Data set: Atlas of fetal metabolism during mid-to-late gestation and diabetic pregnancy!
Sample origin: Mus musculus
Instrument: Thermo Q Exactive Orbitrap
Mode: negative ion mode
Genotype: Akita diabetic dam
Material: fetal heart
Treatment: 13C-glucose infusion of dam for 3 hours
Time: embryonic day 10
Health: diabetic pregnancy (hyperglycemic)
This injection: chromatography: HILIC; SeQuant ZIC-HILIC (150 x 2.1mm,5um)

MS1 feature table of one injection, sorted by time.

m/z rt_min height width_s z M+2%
133.016 8.11 4.0e4 13 - -
242.066 8.11 3.6e4 16 - -
349.119 8.11 3.6e4 22 - -
115.022 8.11 3.2e4 13 - -
322.072 8.11 2.7e4 13 - -
315.095 8.17 1.7e5 16 1 -
174.064 8.17 1.3e5 16 - -
321.087 8.17 9.0e4 22 - -
301.064 8.17 9.0e4 16 - -
211.035 8.17 6.9e4 32 - -
116.006 8.17 6.7e4 19 - -
243.098 8.17 5.9e4 22 - -
204.004 8.17 5.7e4 35 - -
89.042 8.17 5.0e4 16 - -
182.042 8.17 4.4e4 19 - -
337.077 8.17 3.9e4 16 - -
234.003 8.17 3.5e4 51 - -
236.077 8.17 3.5e4 53 - -
174.008 8.17 3.2e4 13 - -
185.080 8.17 2.8e4 61 - -
357.104 8.17 2.4e4 26 - -
213.077 8.17 1.9e4 39 - -
300.048 8.22 1.6e5 26 1 13
287.049 8.22 1.4e5 13 - -
154.011 8.22 1.3e5 16 - -
87.044 8.22 1.2e5 659 - -
168.029 8.22 7.7e4 22 - -
289.056 8.22 7.6e4 22 - -
247.039 8.22 7.0e4 19 - -
343.117 8.22 6.1e4 16 - -
131.988 8.22 5.4e4 16 - -
132.033 8.22 4.7e4 19 - -
155.014 8.22 3.7e4 16 - -
306.049 8.22 3.7e4 13 - -
211.000 8.22 3.1e4 16 - -
374.085 8.22 2.4e4 13 - -
206.008 8.27 1.9e5 23 - -
184.035 8.27 1.1e5 19 - -
137.023 8.27 8.2e4 29 - -
235.993 8.27 7.5e4 16 - -
264.040 8.27 6.6e4 16 - -
366.066 8.27 6.4e4 13 - -
187.023 8.27 5.0e4 35 - -
384.077 8.27 4.3e4 13 - -
304.043 8.27 4.3e4 13 - -
147.022 8.27 3.6e4 22 - -
147.035 8.27 3.4e4 29 - -
152.045 8.27 3.1e4 22 - -
323.061 8.27 3.0e4 16 - -
474.145 8.27 2.8e4 13 - -
306.068 8.27 2.4e4 16 - -
147.033 8.27 2.3e4 29 - -
222.999 8.27 2.1e4 19 - -
240.014 8.27 2.0e4 19 - -
256.022 8.27 1.6e4 19 - -
274.104 8.33 4.7e5 19 1 6
190.013 8.33 2.7e5 19 - -
174.015 8.33 2.1e5 19 - -
304.060 8.33 1.7e5 19 - -
191.009 8.33 1.0e5 26 - -
260.023 8.33 1.0e5 19 - -
558.062 8.33 9.5e4 19 - -
292.062 8.33 8.7e4 16 - -
158.951 8.33 8.1e4 19 - -
487.098 8.33 8.1e4 16 - -
496.086 8.33 5.5e4 16 - -
190.990 8.33 5.4e4 26 - -
337.040 8.33 4.5e4 19 - -
423.089 8.33 4.2e4 13 - -
364.062 8.33 4.0e4 19 - -
308.098 8.33 3.8e4 16 - -
82.040 8.33 3.6e4 16 - -
236.043 8.33 3.4e4 19 - -
162.039 8.33 3.3e4 23 - -
404.112 8.33 2.9e4 13 - -
237.091 8.33 2.7e4 42 - -
129.002 8.33 2.7e4 22 - -
191.026 8.33 2.6e4 29 - -
223.035 8.33 2.2e4 26 - -
420.118 8.33 1.9e4 13 - -
185.154 8.33 1.8e4 39 - -
273.001 8.38 4.2e5 19 - -
87.007 8.38 3.6e5 36 - -
111.007 8.38 2.7e5 29 - -
162.956 8.38 1.7e5 19 - -
165.039 8.38 1.7e5 36 - -
85.028 8.38 1.7e5 36 - -
429.057 8.38 1.6e5 19 1 -
363.032 8.38 1.6e5 19 - -
381.043 8.38 1.4e5 16 - -
207.050 8.38 9.4e4 22 - -
386.042 8.38 7.7e4 16 - -
154.024 8.38 7.5e4 22 - -
252.987 8.38 6.6e4 13 - -
184.937 8.38 6.6e4 13 - -
182.956 8.38 6.1e4 29 - -
280.103 8.38 6.1e4 16 - -
203.066 8.38 6.0e4 22 - -
222.922 8.38 5.7e4 13 - -
314.957 8.38 5.0e4 16 - -
